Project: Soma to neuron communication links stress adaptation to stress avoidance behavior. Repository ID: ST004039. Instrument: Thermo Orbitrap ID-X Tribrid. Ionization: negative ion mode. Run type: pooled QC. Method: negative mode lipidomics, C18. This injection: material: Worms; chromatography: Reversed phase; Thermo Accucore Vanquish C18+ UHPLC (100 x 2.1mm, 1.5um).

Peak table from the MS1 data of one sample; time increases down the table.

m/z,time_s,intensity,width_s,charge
1022.6277,890,5.0e4,8,-
572.4319,892,2.5e5,8,1
682.5988,892,1.9e5,8,-
365.2670,892,9.5e4,26,-
580.5307,892,6.4e4,11,-
491.2129,892,4.3e4,23,-
704.5231,893,2.6e5,8,1
640.5519,893,1.2e5,14,1
953.6799,893,9.8e4,8,-
796.5465,893,8.2e4,11,-
828.6117,893,8.0e4,8,-
367.1759,893,4.4e4,14,-
800.5800,895,7.7e4,12,1
300.1168,895,4.4e4,33,-
812.5418,896,2.5e5,11,1
674.5124,896,2.2e5,8,-
812.5796,896,2.0e5,8,1
874.5565,898,9.2e4,6,-
870.5826,898,6.6e4,6,-
591.3022,898,6.5e4,52,-
341.1238,898,6.4e4,346,-
820.6059,899,2.3e5,9,1
847.6530,899,2.2e5,9,1
816.5754,899,2.0e5,9,1
808.5465,899,1.9e5,8,1
598.5164,899,1.2e5,9,-
257.2396,899,5.3e4,30,-
1458.0903,899,4.9e4,6,-
551.3070,899,4.4e4,9,-
537.3463,901,6.5e4,123,-
672.5781,902,3.1e5,8,1
850.5570,902,1.9e5,8,1
612.5570,902,1.6e5,9,-
361.2228,902,1.2e5,175,-
493.2288,902,8.9e4,120,-
611.4891,902,6.9e4,9,-
420.2316,902,5.7e4,91,-
577.3228,902,5.4e4,67,-
719.3137,902,5.1e4,15,-
509.2601,902,4.6e4,21,-
416.2005,902,4.6e4,23,-
899.6458,904,1.3e5,11,1
547.2758,904,7.8e4,96,-
834.5596,904,7.4e4,8,-
295.1550,904,5.1e4,20,-
253.1807,904,4.7e4,33,-
690.4946,904,4.7e4,8,-
713.5933,906,4.0e5,8,1
430.2161,906,5.1e4,11,-
776.5587,907,9.0e4,6,-
745.5387,907,8.3e4,6,-
851.6759,909,1.3e5,8,-
843.6915,909,1.1e5,6,-
931.6668,909,6.2e4,17,-
353.3057,909,5.2e4,134,-
284.1220,909,4.5e4,15,-
832.5467,910,3.3e5,6,1
896.6372,910,7.6e4,8,-
395.3891,910,5.8e4,6,-
337.2361,910,5.2e4,33,-
774.5651,912,8.2e4,6,-
367.2487,912,6.6e4,41,-
357.2643,912,5.2e4,46,-
446.2473,912,4.4e4,27,-
780.5539,913,2.2e5,8,1
637.5046,913,2.2e5,15,1
691.5642,913,2.2e5,8,1
681.5667,913,1.8e5,6,-
801.6452,913,1.1e5,6,-
769.5800,913,8.9e4,6,-
655.5868,913,8.4e4,6,-
435.2596,913,8.0e4,26,-
547.3122,913,7.6e4,145,-
519.3174,913,5.4e4,49,-
533.3330,913,4.9e4,8,-
399.3113,913,4.7e4,27,-
587.3071,913,4.6e4,50,-
507.2809,913,4.6e4,52,-
387.2021,915,2.3e5,773,-
677.5319,915,1.1e5,6,-
802.5958,915,9.4e4,8,-
397.2228,915,9.2e4,26,-
347.2072,915,7.7e4,163,-
816.5471,915,7.4e4,6,-
561.3278,915,6.0e4,114,-
471.2960,915,5.4e4,71,-
513.2702,915,4.8e4,33,-
589.2860,915,4.5e4,14,-
742.5387,916,4.1e5,8,1
764.5589,916,3.8e5,11,1
814.5956,916,2.6e5,8,1
850.6291,916,9.7e4,12,1
485.2753,916,6.4e4,70,-
823.6099,916,5.6e4,11,-
397.2956,916,4.8e4,47,-
838.5568,918,2.2e5,14,1
833.6099,918,1.6e5,8,-
535.3121,918,6.6e4,116,-
369.2279,918,5.6e4,122,-
325.3110,918,5.3e4,181,-
387.2749,918,5.1e4,90,-
563.2709,918,4.9e4,33,-
603.3021,918,4.8e4,24,-
820.6065,919,2.1e5,9,1
1488.0983,919,1.2e5,6,-
315.2175,919,7.0e4,85,-
573.2914,919,6.3e4,36,-
912.6364,919,6.3e4,9,-
467.3739,919,6.1e4,78,-
559.3484,919,4.8e4,41,-
467.3376,919,4.6e4,23,-
483.3687,919,4.6e4,24,-
281.1030,919,4.5e4,43,-
929.6561,921,3.4e5,14,1
908.6374,921,1.9e5,8,1
812.5416,921,1.4e5,11,-
815.5436,921,1.3e5,11,-
429.2854,921,5.7e4,110,-
404.2003,921,5.0e4,21,-
455.3011,921,4.9e4,17,-
545.3327,921,4.6e4,27,-
513.3065,921,4.4e4,24,-
713.5357,922,3.5e5,12,-
859.6503,922,1.5e5,6,-
928.6246,922,1.3e5,12,1
310.2022,922,9.7e4,119,-
505.2288,922,5.9e4,173,-
427.2697,922,5.5e4,23,-
499.2909,922,5.0e4,52,-
469.3531,922,5.0e4,46,-
353.3058,922,4.9e4,18,-
523.5093,924,2.8e5,8,1
887.6814,924,2.0e5,6,1
817.6431,924,1.2e5,9,-
417.1763,924,1.1e5,650,-
483.3323,924,4.8e4,76,-
499.2545,924,4.8e4,50,-
325.2747,924,4.6e4,32,-
527.2856,924,4.4e4,12,-
624.5569,925,3.2e5,6,1
533.2965,925,1.2e5,106,-
784.5464,925,1.1e5,6,-
772.5853,925,8.5e4,11,1
261.1706,925,5.7e4,68,-
393.2127,925,5.6e4,87,-
402.2212,925,4.9e4,20,-
559.2756,925,4.7e4,61,-
476.2578,925,4.7e4,12,-
549.2549,925,4.7e4,18,-
457.3169,925,4.6e4,17,-
427.3426,925,4.3e4,27,-
738.5432,927,1.2e5,8,-
339.1809,927,7.1e4,65,-
267.1600,927,5.7e4,18,-
434.2110,927,5.6e4,259,-
531.2443,927,5.2e4,61,-
415.3061,927,5.1e4,119,-
605.3176,927,4.9e4,14,-
270.2154,927,4.8e4,6,-
577.2863,927,4.6e4,50,-
437.2389,927,4.6e4,47,-
1484.1069,928,9.8e4,6,1
1476.0785,928,9.5e4,6,-
551.2705,928,6.0e4,11,-
890.5493,928,5.7e4,8,-
432.9532,928,5.1e4,23,-
509.2601,928,4.7e4,35,-
773.6169,930,2.3e5,6,-
830.5906,930,1.9e5,8,1
612.5569,930,1.7e5,8,-
789.5396,930,8.7e4,8,-
814.5957,930,8.3e4,8,-
465.2339,930,7.1e4,61,-
563.3072,930,6.3e4,49,-
545.2602,930,6.3e4,72,-
353.1602,930,6.1e4,69,-
589.3228,930,5.7e4,73,-
447.1868,930,5.3e4,148,-
389.1449,930,4.4e4,18,-
499.3274,930,4.4e4,21,-
555.5356,931,3.7e5,8,1
865.6359,931,1.6e5,6,-
838.6167,931,1.3e5,6,-
834.5629,931,8.7e4,8,-
719.3137,931,7.1e4,17,-
429.1762,931,6.0e4,122,-
490.2735,931,4.4e4,17,-
770.5309,933,1.3e5,6,-
507.2445,933,5.1e4,53,-
392.2005,933,4.6e4,14,-
898.6538,934,7.6e4,11,-
257.2396,934,5.6e4,29,-
371.1344,934,4.5e4,21,-
818.6272,936,1.2e5,9,1
896.6376,936,6.6e4,6,-
842.6272,936,6.4e4,6,-
864.5724,936,5.6e4,6,-
764.5590,937,4.0e5,9,1
729.5881,937,2.7e5,6,1
858.6217,937,5.4e4,17,-
466.3103,937,4.7e4,9,-
766.5753,939,3.8e5,9,1
772.5852,939,1.7e5,8,-
954.6401,939,1.3e5,11,1
675.5202,939,1.1e5,8,-
365.2671,939,9.1e4,24,-
827.5887,939,9.1e4,6,-
928.6248,939,7.4e4,6,-
754.5751,941,3.8e5,14,1
625.5046,941,2.8e5,14,1
856.6430,941,1.1e5,8,-
337.2360,941,5.4e4,12,-
313.0784,942,3.4e5,6,-
571.4942,942,3.0e5,8,1
297.0471,942,1.2e5,8,-
802.5959,944,2.9e5,8,1
800.5800,944,2.2e5,6,-
624.5571,944,1.7e5,8,1
742.5704,944,1.6e5,12,-
800.3601,944,1.4e5,8,1
910.6529,944,1.3e5,8,1
716.5097,944,1.2e5,6,1
892.5644,944,9.3e4,5,-
714.3005,945,2.2e5,6,-
819.6591,945,1.9e5,8,1
838.3062,945,1.4e5,9,-
716.2971,945,1.1e5,6,-
791.5551,945,9.9e4,8,1
776.5597,945,9.7e4,8,-
932.6367,945,8.8e4,6,-
699.5205,945,6.5e4,6,-
257.0664,945,4.9e4,24,-
253.1808,945,4.6e4,24,-
718.5385,947,4.0e5,8,1
1482.1221,947,8.5e4,6,-
657.5869,947,7.7e4,6,-
1490.1159,948,2.7e5,6,1
1460.1057,950,2.3e5,6,-
778.5747,950,1.2e5,8,-
754.5294,950,9.2e4,6,-
339.2172,950,5.4e4,17,-
434.2110,950,5.3e4,43,-
455.3011,950,4.4e4,9,-
796.5459,951,1.5e5,9,1
630.5231,951,1.3e5,11,-
1498.1203,951,1.2e5,8,-
535.2759,951,1.2e5,49,-
491.2495,951,1.2e5,79,-
519.3172,951,5.5e4,26,-
639.5203,951,5.2e4,6,-
270.2154,951,5.1e4,21,-
559.3121,951,5.1e4,17,-
485.3117,951,5.0e4,30,-
573.3277,951,4.6e4,11,-
288.1168,951,4.4e4,12,-
478.2372,951,4.3e4,11,-
782.5696,953,3.8e5,9,1
834.5621,953,2.1e5,8,1
507.2444,953,6.3e4,58,-
455.3375,953,6.1e4,15,-
471.2958,953,5.5e4,12,-
409.4047,953,5.3e4,26,-
254.2205,953,5.2e4,30,-
473.2024,953,5.1e4,41,-
383.3163,953,5.0e4,72,-
517.2288,953,4.4e4,21,-
849.6687,954,1.6e5,8,1
954.6400,954,1.5e5,8,-
311.1863,954,1.4e5,84,-
1488.1922,954,7.0e4,6,-
441.2126,954,6.5e4,29,-
767.5779,954,6.0e4,17,-
591.3384,954,5.5e4,20,-
462.2424,954,5.0e4,20,-
545.3325,954,4.7e4,11,-
565.2860,954,4.5e4,14,-
513.2699,954,4.4e4,11,-
662.5490,956,1.1e5,6,-
455.3738,956,6.0e4,21,-
543.2808,956,5.6e4,26,-
515.3219,956,5.5e4,8,-
448.2268,956,5.1e4,20,-
397.2955,956,5.1e4,27,-
427.3425,956,5.1e4,37,-
467.3738,956,4.5e4,50,-
415.3060,956,4.4e4,15,-
689.5671,957,1.8e5,9,1
445.2440,957,1.4e5,49,-
817.6427,957,1.3e5,9,1
757.6188,957,1.2e5,14,-
772.6307,957,9.6e4,8,-
549.2915,957,7.8e4,41,-
551.2706,957,6.1e4,53,-
416.2368,957,5.4e4,8,-
499.2544,957,5.1e4,17,-
577.2864,957,4.5e4,17,-
802.5961,959,1.7e5,6,-
807.6150,959,9.2e4,8,-
893.6734,959,6.3e4,6,-
314.0098,959,6.2e4,41,-
573.2912,959,4.6e4,15,-
389.1451,959,4.5e4,12,-
305.1241,960,4.9e4,34,-
274.1012,960,4.7e4,29,-
794.5696,962,3.7e5,6,1
365.2672,962,7.7e4,14,-
337.2359,962,6.0e4,6,-
463.3277,962,5.5e4,96,-
345.1187,962,5.2e4,9,-
563.3069,962,4.7e4,41,-
680.5832,963,3.5e5,6,1
893.6951,963,3.3e5,6,1
620.5618,963,1.3e5,8,-
453.2339,963,4.7e4,17,-
481.2288,965,7.0e4,17,-
605.3176,965,5.1e4,17,-
376.1690,965,4.8e4,14,-
427.2698,965,4.8e4,41,-
455.3011,965,4.3e4,26,-
944.6119,966,3.0e5,6,1
906.6657,966,2.9e5,8,1
830.6278,966,2.7e5,8,1
930.6877,966,1.7e5,6,1
798.5625,966,1.6e5,15,1
385.2956,966,6.5e4,44,-
359.2435,966,5.6e4,41,-
561.2914,966,5.6e4,79,-
395.3163,966,5.0e4,37,-
353.3057,966,4.6e4,34,-
409.3319,966,4.3e4,15,-
834.6222,968,1.3e5,11,1
814.5950,968,1.2e5,8,-
585.3284,968,1.1e5,8,-
340.2935,968,6.3e4,29,-
371.1343,968,6.3e4,34,-
334.1587,968,6.2e4,62,-
447.2597,968,6.1e4,82,-
367.2486,968,5.5e4,46,-
589.3224,968,5.5e4,6,-
485.2752,968,5.4e4,49,-
591.3019,968,5.2e4,18,-
457.3168,968,4.9e4,24,-
727.5521,969,3.1e5,8,-
639.5202,969,2.5e5,15,1
922.6529,969,2.1e5,8,1
943.6711,969,1.8e5,11,1
393.2126,969,6.5e4,30,-
531.2443,969,6.1e4,52,-
561.3278,969,5.2e4,79,-
796.5464,971,3.3e5,8,1
537.4886,971,1.5e5,6,-
836.5772,971,1.5e5,6,-
844.6078,971,8.2e4,8,-
435.2596,971,6.5e4,56,-
339.2538,971,5.4e4,56,-
763.5511,973,2.1e5,6,-
782.5695,974,2.9e5,6,1
677.4913,974,2.2e5,6,-
687.5197,974,1.7e5,6,-
822.5624,974,1.7e5,8,1
811.5938,974,1.4e5,8,-
898.6529,974,1.1e5,9,1
403.1606,974,6.8e4,137,-
521.2601,974,5.7e4,43,-
300.1532,974,5.0e4,29,-
258.1063,974,4.8e4,11,-
852.5723,976,2.6e5,9,1
840.5729,976,8.1e4,6,-
537.3463,976,7.3e4,62,-
337.2361,976,7.2e4,20,-
466.3100,976,5.3e4,8,-
729.6147,977,1.9e5,6,-
949.6845,977,9.1e4,6,-
829.5590,977,6.5e4,6,-
404.2004,977,5.3e4,17,-
766.5747,979,1.7e5,11,-
975.6979,979,1.4e5,8,-
768.5904,979,8.8e4,6,-
299.2226,979,8.1e4,44,-
325.2747,979,6.0e4,43,-
473.2025,979,5.0e4,27,-
369.2278,979,4.9e4,18,-
294.1791,979,4.6e4,58,-
842.6301,980,1.7e5,11,-
805.5701,980,8.5e4,8,-
299.2590,980,7.5e4,215,-
445.2804,980,5.7e4,79,-
295.1186,980,5.4e4,20,-
474.2859,980,5.1e4,12,-
906.5805,980,4.6e4,11,-
443.3011,980,4.5e4,61,-
1486.1584,982,3.4e5,6,1
808.5852,982,3.4e5,8,-
491.4078,982,2.6e5,8,-
325.1655,982,1.4e5,213,-
626.5728,982,1.2e5,6,-
369.2826,982,6.6e4,9,-
535.3122,982,6.1e4,58,-
441.2126,982,5.8e4,29,-
515.3223,982,5.8e4,21,-
